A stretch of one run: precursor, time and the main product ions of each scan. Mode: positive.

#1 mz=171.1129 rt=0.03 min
55.054;9.0
57.057;8.3
72.045;25.8
83.085;6.4
84.081;3.8
89.071;15.7
108.081;9.1
125.108;100.0
126.092;2.2
154.087;2.4
171.114;75.0

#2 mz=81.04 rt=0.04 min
53.998;26.0
54.034;100.0

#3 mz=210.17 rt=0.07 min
57.027;2.1
59.049;100.0
117.091;23.2
130.904;2.8
150.067;5.5
168.078;11.2
193.142;9.8

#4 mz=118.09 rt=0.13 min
58.066;100.0
59.073;44.8
80.923;8.3

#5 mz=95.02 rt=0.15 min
53.998;100.0
54.034;73.0
68.050;4.7

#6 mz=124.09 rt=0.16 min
80.050;8.0
83.061;14.6
96.044;5.8
124.086;100.0

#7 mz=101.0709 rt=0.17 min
55.143;4.7
59.061;100.0
60.045;35.8
72.081;6.9
91.321;5.9
95.764;5.3

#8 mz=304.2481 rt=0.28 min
53.003;7.1
55.055;13.0
69.070;90.7
111.117;100.0
199.168;12.5

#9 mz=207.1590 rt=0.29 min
55.055;11.3
57.070;33.7
66.034;3.1
73.065;5.4
83.061;6.5
83.086;3.9
84.044;3.6
89.059;100.0
101.096;15.6
107.060;3.7
107.070;4.5
124.087;18.1
130.087;5.1
133.086;15.6
145.122;3.4
148.087;5.5
151.096;7.2
165.112;21.0

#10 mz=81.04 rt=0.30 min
53.998;31.1
54.034;100.0
75.004;2.1

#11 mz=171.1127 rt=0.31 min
55.054;11.7
57.057;11.5
72.045;28.0
83.085;7.4
84.080;8.4
89.071;15.7
108.080;10.4
112.076;2.4
114.091;2.2
125.108;100.0
126.092;4.0
171.113;83.4

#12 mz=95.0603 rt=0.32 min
53.998;100.0
54.034;73.6
68.050;11.9
95.060;53.5

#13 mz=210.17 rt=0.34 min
55.914;2.4
57.034;3.8
59.049;100.0
74.887;2.0
109.040;2.5
117.090;25.3
150.065;4.6
152.007;3.4
165.006;2.9
168.076;12.3
168.914;2.6
193.142;11.6

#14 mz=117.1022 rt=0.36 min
59.049;9.8
72.044;73.9
74.074;6.2
74.096;100.0
78.053;6.1
98.984;11.4
100.075;42.2
103.955;9.1
111.116;12.0
114.066;9.7
117.103;15.0

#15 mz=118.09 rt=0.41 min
58.066;100.0
59.073;41.5
62.026;7.9

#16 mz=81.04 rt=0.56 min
53.998;34.1
54.034;100.0

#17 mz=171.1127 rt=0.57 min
55.054;8.0
57.057;9.7
58.065;2.5
69.070;2.4
72.045;25.2
83.085;6.7
84.081;11.3
89.071;14.3
108.080;7.9
112.076;2.1
125.108;100.0
154.087;2.2
171.113;79.4

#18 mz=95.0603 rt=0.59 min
53.998;100.0
54.034;77.3
67.029;2.3
68.050;4.2
95.060;41.0

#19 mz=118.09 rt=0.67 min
57.921;7.1
58.066;100.0
59.073;46.8
109.016;8.0

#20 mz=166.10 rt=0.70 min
73.065;7.2
83.061;11.8
94.937;3.5
124.087;100.0
166.097;12.6

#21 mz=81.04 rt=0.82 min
53.998;47.0
54.034;100.0
66.013;2.4

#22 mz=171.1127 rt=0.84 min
55.054;6.3
57.057;9.8
72.045;25.6
83.086;2.4
84.081;10.3
89.071;9.9
108.080;6.8
125.108;100.0
126.092;3.4
171.113;68.6

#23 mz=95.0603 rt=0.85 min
53.998;100.0
54.034;78.2
68.050;10.8
95.060;54.6

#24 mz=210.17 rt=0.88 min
57.034;3.8
59.049;100.0
113.858;2.5
117.090;26.3
128.954;6.8
150.065;5.6
168.076;10.6
193.143;6.4
197.045;3.1

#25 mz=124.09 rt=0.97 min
74.892;4.4
83.061;20.8
124.086;100.0

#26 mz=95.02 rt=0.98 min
53.998;100.0
54.034;66.8
68.050;9.3
88.918;2.1

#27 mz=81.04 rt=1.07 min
53.998;30.2
54.034;100.0
61.945;2.1

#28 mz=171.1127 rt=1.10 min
55.054;11.2
57.057;7.3
72.045;18.9
83.085;5.4
84.081;3.3
89.071;8.8
108.080;6.8
125.108;100.0
126.092;2.2
154.087;2.3
171.113;68.3

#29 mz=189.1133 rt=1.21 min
62.982;25.5
64.927;6.9
66.034;50.2
106.905;7.3
107.060;100.0
110.056;5.9
146.889;5.7
148.087;40.8
189.113;70.1

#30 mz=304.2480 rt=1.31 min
53.002;5.9
55.054;11.8
69.070;70.9
83.085;2.3
111.116;100.0
199.169;11.3

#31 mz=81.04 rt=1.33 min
53.998;34.2
54.034;100.0
58.057;2.2
77.916;2.6

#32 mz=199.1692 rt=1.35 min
53.003;7.7
55.054;15.5
57.070;2.0
69.070;100.0
71.049;2.1
83.085;3.0
111.116;65.0
158.155;7.6

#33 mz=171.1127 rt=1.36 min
55.055;10.3
57.057;10.1
72.045;28.9
83.086;2.3
84.081;9.4
89.071;14.5
108.080;9.4
125.108;100.0
154.085;3.3
171.113;76.6

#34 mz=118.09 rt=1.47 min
58.066;100.0
59.073;52.0
62.998;7.9
84.034;8.7

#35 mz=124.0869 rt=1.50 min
83.061;15.8
83.921;4.5
96.044;10.4
98.062;4.8
124.086;100.0

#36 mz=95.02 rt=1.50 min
53.998;100.0
54.034;81.1
68.050;4.2

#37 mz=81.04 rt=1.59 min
53.998;30.1
54.034;100.0

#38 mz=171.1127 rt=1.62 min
55.054;8.9
57.058;9.4
72.045;21.2
83.085;2.3
84.080;6.3
89.071;10.4
108.081;10.3
125.108;100.0
126.092;2.1
154.087;2.1
171.113;65.7

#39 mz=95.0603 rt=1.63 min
53.998;100.0
54.034;74.6
67.029;3.1
68.050;8.3
95.060;61.0

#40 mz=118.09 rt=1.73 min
58.065;40.2
59.073;19.3
75.093;3.3
103.109;3.0
118.086;100.0

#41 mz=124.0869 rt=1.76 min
83.060;22.0
95.861;4.8
103.950;4.0
124.087;100.0

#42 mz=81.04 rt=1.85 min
53.998;37.5
54.034;100.0
74.018;2.3

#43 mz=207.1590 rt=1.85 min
53.002;3.2
55.055;12.0
57.070;30.4
73.065;3.0
83.060;13.7
83.086;2.5
89.059;100.0
101.096;11.3
107.060;3.2
107.071;4.2
124.086;22.5
133.086;20.0
145.124;3.4
148.087;10.2
151.098;13.7
165.112;17.6
166.097;4.3
207.159;3.3

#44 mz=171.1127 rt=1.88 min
55.055;7.0
57.057;9.1
69.070;2.7
72.045;20.0
83.085;2.5
84.080;9.5
89.071;11.7
98.096;2.4
108.080;6.9
125.108;100.0
126.092;2.5
154.087;2.6
171.113;82.7

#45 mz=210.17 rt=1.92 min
57.034;2.4
59.049;100.0
117.083;2.9
117.090;22.2
128.953;10.5
150.067;5.5
152.007;3.1
168.078;15.9
193.145;6.3

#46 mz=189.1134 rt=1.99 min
62.982;23.0
64.927;7.4
66.034;46.2
107.060;100.0
107.912;4.8
123.965;8.2
148.087;40.4
189.112;59.1

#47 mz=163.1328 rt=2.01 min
53.928;4.8
56.029;4.0
73.065;4.5
80.050;4.9
89.060;8.4
98.984;10.2
98.990;5.5
111.116;12.5
114.067;20.5
121.967;100.0
123.965;52.0
144.983;61.3
146.980;32.2
151.096;7.8

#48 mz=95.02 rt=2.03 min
53.998;100.0
54.034;89.2
67.029;2.4
68.050;9.1

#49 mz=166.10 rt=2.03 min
73.065;4.9
83.060;14.7
92.967;3.3
118.972;2.8
124.087;100.0
149.069;3.5
166.097;15.3

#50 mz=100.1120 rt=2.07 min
55.055;100.0
79.929;14.1
83.086;77.2

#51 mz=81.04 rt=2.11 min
53.998;31.7
54.034;100.0

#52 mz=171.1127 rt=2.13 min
55.054;7.5
57.057;9.1
72.045;23.0
83.086;5.2
84.081;7.5
89.071;9.6
108.080;6.1
125.108;100.0
154.087;2.8
171.113;74.8

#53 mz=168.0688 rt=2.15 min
53.002;2.7
53.998;1.1
58.065;19.0
58.903;1.1
59.049;2.8
89.059;9.0
95.060;8.2
98.137;1.4
99.027;1.7
123.011;17.9
141.021;2.0
151.096;3.4
168.068;100.0

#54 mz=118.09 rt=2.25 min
58.002;11.5
58.066;100.0
59.073;80.0
105.117;11.4

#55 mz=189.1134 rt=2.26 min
62.982;24.8
64.927;12.9
66.034;47.4
106.904;5.2
107.060;100.0
148.087;31.8
189.113;76.2

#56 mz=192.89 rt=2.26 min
59.049;100.0
102.973;2.3
111.116;4.9
114.067;3.7
117.091;4.2
121.965;30.8
123.965;14.8
126.877;2.8
141.115;2.4
144.983;13.8
149.023;4.0
171.111;2.9

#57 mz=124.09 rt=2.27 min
51.033;2.9
53.066;3.3
83.060;15.6
84.957;3.9
92.058;3.7
96.043;3.9
124.087;100.0

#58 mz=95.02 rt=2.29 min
53.998;100.0
54.034;77.4
67.029;2.6
68.050;3.9

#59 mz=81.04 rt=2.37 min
53.998;39.7
54.034;100.0

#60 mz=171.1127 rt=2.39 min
55.055;6.6
57.057;9.1
72.045;21.1
84.081;7.6
89.071;10.0
108.080;6.2
125.108;100.0
171.113;74.2

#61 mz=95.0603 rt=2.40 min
53.998;100.0
54.034;73.2
68.049;7.7
95.060;39.1

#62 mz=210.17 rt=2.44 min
59.049;100.0
72.924;2.3
78.930;2.5
117.090;25.0
128.954;18.1
150.067;10.3
152.007;6.8
165.862;2.7
168.076;11.7
169.033;6.9
193.142;6.2

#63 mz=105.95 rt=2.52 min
52.452;77.5
54.651;82.9
69.394;89.2
76.174;93.3
97.854;100.0

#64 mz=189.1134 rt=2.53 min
50.080;5.0
62.982;21.2
66.034;45.7
90.021;4.8
107.060;100.0
123.965;7.2
148.087;37.1
167.212;5.3
189.113;91.3

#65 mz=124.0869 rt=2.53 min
83.061;18.2
96.044;4.7
108.940;4.8
124.087;100.0

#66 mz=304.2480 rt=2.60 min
53.002;5.8
55.054;12.6
69.070;75.4
83.086;3.3
91.054;3.8
111.116;100.0
199.168;13.7

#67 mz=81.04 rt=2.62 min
53.998;32.6
54.034;100.0

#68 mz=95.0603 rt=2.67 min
53.998;100.0
54.034;77.5
67.029;2.2
68.050;12.1
95.060;45.8

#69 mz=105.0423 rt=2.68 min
63.053;56.3
65.920;62.5
89.060;65.9
98.984;100.0
100.076;72.1

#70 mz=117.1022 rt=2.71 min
59.049;9.8
72.044;56.4
74.096;100.0
100.075;46.1
115.093;6.9
117.103;33.7

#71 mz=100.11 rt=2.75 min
55.055;76.5
58.029;18.0
82.065;10.9
83.085;100.0
100.112;22.6

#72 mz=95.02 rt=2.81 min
53.998;100.0
54.034;67.5
67.029;2.0
68.050;4.5

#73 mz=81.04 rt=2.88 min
53.998;34.8
54.034;100.0

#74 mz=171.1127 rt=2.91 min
55.054;7.3
57.057;11.2
58.065;2.2
72.045;17.4
83.085;2.8
84.080;8.6
89.071;10.8
108.080;8.3
112.076;2.6
114.091;2.0
125.108;100.0
126.092;5.2
171.113;65.8

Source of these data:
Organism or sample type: Homo sapiens
Acquired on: Q Exactive
Preparation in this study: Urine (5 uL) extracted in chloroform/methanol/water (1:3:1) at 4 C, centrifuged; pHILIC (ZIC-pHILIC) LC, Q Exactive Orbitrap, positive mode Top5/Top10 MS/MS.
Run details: clinical group: resistant hypertension patients; smoking: NonSmoker; extract: chloroform/methanol/water (1:3:1); material: urine; method: pHILIC, Q Exactive, positive mode MS/MS
Data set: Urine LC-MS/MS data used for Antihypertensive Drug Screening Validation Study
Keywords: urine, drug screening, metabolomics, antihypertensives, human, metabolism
